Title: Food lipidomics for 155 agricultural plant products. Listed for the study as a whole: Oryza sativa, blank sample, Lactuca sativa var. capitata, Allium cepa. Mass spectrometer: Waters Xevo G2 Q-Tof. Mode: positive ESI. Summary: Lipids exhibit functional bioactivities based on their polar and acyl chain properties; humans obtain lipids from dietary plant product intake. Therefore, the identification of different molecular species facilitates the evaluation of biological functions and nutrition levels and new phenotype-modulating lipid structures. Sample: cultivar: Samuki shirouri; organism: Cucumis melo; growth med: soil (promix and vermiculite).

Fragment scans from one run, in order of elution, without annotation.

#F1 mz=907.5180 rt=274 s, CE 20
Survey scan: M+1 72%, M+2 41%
495.169:29 541.204:104 542.219:29 569.204:999 570.206:465 571.203:201 596.185:33 597.195:330 598.201:130 599.200:67 601.219:27 602.235:23 628.218:179 629.224:803 630.225:410 631.226:164 847.505:36 907.521:310

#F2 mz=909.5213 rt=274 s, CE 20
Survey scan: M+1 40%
541.211:93 542.199:110 559.206:111 569.200:755 570.206:999 571.193:389 571.217:298 572.208:158 597.197:256 598.193:273 599.210:180 628.216:128 629.221:755 630.223:890 631.227:369 632.223:87 907.520:153 909.518:203

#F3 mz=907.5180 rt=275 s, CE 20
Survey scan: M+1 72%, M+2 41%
524.617:36 541.203:87 569.204:999 570.205:550 571.192:91 571.219:121 596.185:33 597.164:41 597.202:260 598.170:39 598.204:140 599.207:53 601.241:40 628.210:221 629.222:967 630.225:450 631.226:177 632.222:101

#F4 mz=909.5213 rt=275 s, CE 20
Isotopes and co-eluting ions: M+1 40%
541.211:145 542.204:84 569.192:529 569.215:496 570.205:997 571.200:626 572.207:224 597.187:214 598.195:302 599.193:112 602.228:116 628.211:155 629.226:639 630.226:999 631.223:559 632.245:78 907.498:183 909.511:329

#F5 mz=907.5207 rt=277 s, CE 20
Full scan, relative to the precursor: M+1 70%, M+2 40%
541.211:51 542.214:43 553.182:63 569.204:999 570.195:269 570.218:421 571.184:62 571.222:186 597.194:220 598.192:168 609.247:42 628.196:246 629.203:250 629.226:519 630.198:370 630.225:298 631.230:114 907.523:198

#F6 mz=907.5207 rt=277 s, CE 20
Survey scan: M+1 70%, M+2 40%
541.183:123 541.206:86 569.164:135 569.204:999 570.192:448 571.204:358 597.204:252 598.191:54 627.203:72 628.180:70 628.233:154 629.220:638 629.247:230 630.053:123 630.212:424 630.257:62 631.219:150 907.514:233

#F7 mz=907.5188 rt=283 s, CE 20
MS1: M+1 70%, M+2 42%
541.207:207 542.208:65 569.202:807 570.206:421 571.177:34 571.204:150 600.213:71 601.222:114 602.230:64 628.215:407 629.219:999 630.227:522 631.225:184 819.494:38 879.513:56 880.519:66 880.553:44 907.518:141

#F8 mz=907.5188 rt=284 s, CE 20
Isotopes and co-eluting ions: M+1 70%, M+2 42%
541.183:43 541.208:151 542.209:102 543.213:44 569.202:762 570.202:411 571.205:202 600.219:56 601.223:96 602.220:46 628.215:447 629.222:999 630.223:579 631.223:212 819.516:52 879.523:71 880.517:63 907.520:175

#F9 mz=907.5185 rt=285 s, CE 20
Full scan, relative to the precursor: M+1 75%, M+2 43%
541.209:177 542.208:65 569.203:751 570.204:374 571.205:164 600.216:62 601.227:102 602.223:63 628.213:430 629.222:999 630.222:512 631.196:62 631.225:173 819.508:62 820.514:50 879.540:56 880.529:64 907.520:200

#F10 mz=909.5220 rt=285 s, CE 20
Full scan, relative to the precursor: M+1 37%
541.210:118 542.211:204 543.214:66 569.202:756 570.204:731 571.204:377 572.193:76 601.226:99 602.232:91 628.217:282 629.221:853 630.222:999 631.223:438 632.224:145 820.498:92 880.531:115 907.518:61 909.526:140

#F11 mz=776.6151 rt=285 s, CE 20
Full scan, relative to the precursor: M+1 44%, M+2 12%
184.069:201 184.078:189 185.075:19 262.253:29 262.264:20 268.257:31 280.260:41 280.273:25 298.253:15 298.280:51 299.282:21 468.395:19 610.602:15 615.680:21 646.618:70 664.620:999 665.626:520 666.631:50

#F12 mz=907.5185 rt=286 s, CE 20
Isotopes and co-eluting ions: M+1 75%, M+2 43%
541.206:199 542.212:91 543.210:33 569.201:843 570.205:390 571.204:168 600.223:54 601.226:80 602.227:45 628.215:438 629.221:999 630.223:534 631.221:198 820.515:49 879.525:104 880.527:50 881.526:36 907.516:188

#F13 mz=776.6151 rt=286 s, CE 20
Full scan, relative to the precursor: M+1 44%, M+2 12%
107.088:63 124.078:165 124.988:66 184.073:253 184.083:92 237.223:70 262.253:50 280.256:37 280.272:30 281.261:96 298.272:160 646.605:56 646.635:30 664.476:33 664.589:123 664.624:999 665.626:451 666.590:232

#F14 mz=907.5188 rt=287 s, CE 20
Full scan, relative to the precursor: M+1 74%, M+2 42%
541.208:151 542.212:81 569.202:790 570.205:415 571.204:162 600.220:53 601.226:91 602.231:42 628.216:424 629.223:999 630.224:562 631.227:195 819.498:57 820.512:46 879.510:44 879.548:34 880.527:52 907.517:204

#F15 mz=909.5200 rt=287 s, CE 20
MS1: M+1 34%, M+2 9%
541.190:77 541.215:108 542.196:72 542.216:102 569.203:569 570.156:63 570.205:732 571.203:388 572.210:123 601.223:88 602.235:99 628.218:261 629.220:999 630.225:946 631.223:462 632.224:171 820.507:70 880.521:61

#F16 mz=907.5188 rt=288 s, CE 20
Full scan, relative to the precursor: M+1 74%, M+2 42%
541.213:130 542.213:101 569.203:655 570.205:393 571.206:197 600.223:40 601.216:92 601.249:45 602.217:49 628.216:430 629.221:999 630.224:448 631.223:231 819.513:40 879.517:70 879.551:36 880.531:41 907.513:106

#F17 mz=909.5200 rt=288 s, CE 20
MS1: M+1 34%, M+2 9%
541.194:77 541.216:70 542.209:88 569.204:675 570.203:734 571.203:358 572.184:58 601.222:85 628.218:190 628.245:65 629.220:959 630.224:999 631.224:452 632.219:102 820.512:66 880.531:97 907.520:79 909.515:197

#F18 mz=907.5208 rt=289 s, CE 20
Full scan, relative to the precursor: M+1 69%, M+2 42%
541.199:186 541.227:62 542.205:41 569.202:711 570.201:402 571.201:147 600.222:60 601.226:91 628.216:533 629.221:999 630.225:451 631.168:38 631.221:171 638.034:37 819.499:47 820.508:40 879.522:46 880.524:39

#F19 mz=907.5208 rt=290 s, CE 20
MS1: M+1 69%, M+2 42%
496.178:65 541.205:142 569.198:999 570.209:356 571.195:110 571.213:67 601.216:136 615.378:72 628.214:366 629.176:81 629.220:832 629.251:144 630.178:93 630.222:462 631.220:132 819.512:87 879.531:81 907.511:83

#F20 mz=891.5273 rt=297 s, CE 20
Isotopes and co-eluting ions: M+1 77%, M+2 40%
481.195:51 555.224:856 556.217:408 556.242:193 557.221:161 583.223:268 584.195:59 584.220:94 587.242:53 614.201:130 614.241:507 615.242:999 615.264:290 616.238:387 616.262:212 617.231:157 617.255:48 891.516:184

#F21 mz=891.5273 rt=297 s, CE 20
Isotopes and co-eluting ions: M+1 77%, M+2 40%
411.807:42 481.205:84 555.223:929 556.228:347 557.214:164 557.232:354 558.224:39 572.085:42 583.202:68 583.230:127 584.208:56 585.207:41 614.236:748 615.241:999 616.246:488 617.229:75 617.257:129 891.518:417

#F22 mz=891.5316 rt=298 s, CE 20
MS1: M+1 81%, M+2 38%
481.193:53 482.203:24 555.220:657 556.232:404 557.222:166 582.225:23 583.226:180 585.214:47 586.218:33 599.228:22 614.209:137 614.237:392 615.239:999 616.241:343 617.236:144 713.299:24 803.515:34 891.533:307

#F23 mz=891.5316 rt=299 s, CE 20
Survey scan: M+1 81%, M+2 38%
482.174:56 483.193:60 555.219:999 556.214:359 557.219:91 557.250:101 582.214:40 583.223:155 584.219:330 614.177:123 614.236:716 615.224:376 615.245:616 616.242:532 616.288:113 617.197:43 617.245:252 891.522:491

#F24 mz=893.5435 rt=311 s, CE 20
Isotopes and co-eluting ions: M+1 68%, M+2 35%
481.196:38 483.190:34 555.223:999 556.226:510 557.224:208 558.231:27 582.211:28 583.219:210 584.204:44 584.228:139 585.223:33 586.195:24 614.238:400 615.245:870 616.244:385 617.247:153 833.516:30 893.541:323

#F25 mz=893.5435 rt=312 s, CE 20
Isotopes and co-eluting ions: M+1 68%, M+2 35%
481.185:39 555.223:999 556.225:519 557.227:237 558.224:22 582.205:41 583.217:242 584.224:117 585.230:48 587.247:25 614.240:352 615.243:855 616.245:466 617.245:194 618.239:18 833.511:18 834.529:21 893.544:362

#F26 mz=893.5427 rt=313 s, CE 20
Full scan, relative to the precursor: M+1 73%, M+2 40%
481.186:31 482.189:24 539.229:26 555.223:999 556.226:515 557.225:237 558.229:30 582.210:25 583.218:237 584.220:146 585.218:67 587.247:29 614.237:358 615.243:898 616.246:479 617.246:199 834.524:26 893.544:367

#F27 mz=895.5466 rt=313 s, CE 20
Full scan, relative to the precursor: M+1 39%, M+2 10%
481.183:38 482.190:43 555.223:778 556.226:999 557.223:614 558.226:148 583.217:191 584.220:250 585.196:41 585.221:137 586.219:51 614.235:241 615.242:800 616.245:912 617.245:477 618.243:139 893.543:119 895.542:357

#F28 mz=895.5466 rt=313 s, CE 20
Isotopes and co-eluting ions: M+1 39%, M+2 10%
481.188:35 482.193:50 555.223:766 556.226:999 557.224:539 558.227:179 583.218:192 584.220:237 585.219:122 586.216:48 614.235:217 615.243:801 616.246:907 617.245:471 618.248:158 834.526:35 893.544:108 895.546:379

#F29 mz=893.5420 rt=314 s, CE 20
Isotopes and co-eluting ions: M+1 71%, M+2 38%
481.187:38 539.220:20 555.222:999 556.226:491 557.223:230 558.224:30 582.210:26 583.217:265 584.222:130 585.221:59 614.236:390 615.242:952 616.244:483 617.244:196 618.243:23 833.519:28 834.528:21 893.540:416

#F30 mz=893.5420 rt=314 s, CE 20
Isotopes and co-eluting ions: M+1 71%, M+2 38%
481.186:40 482.191:24 539.229:23 555.223:999 556.226:499 557.225:225 558.225:29 582.211:34 583.219:241 584.220:132 585.222:58 587.255:25 614.237:411 615.244:921 616.246:485 617.245:200 618.246:22 893.543:387
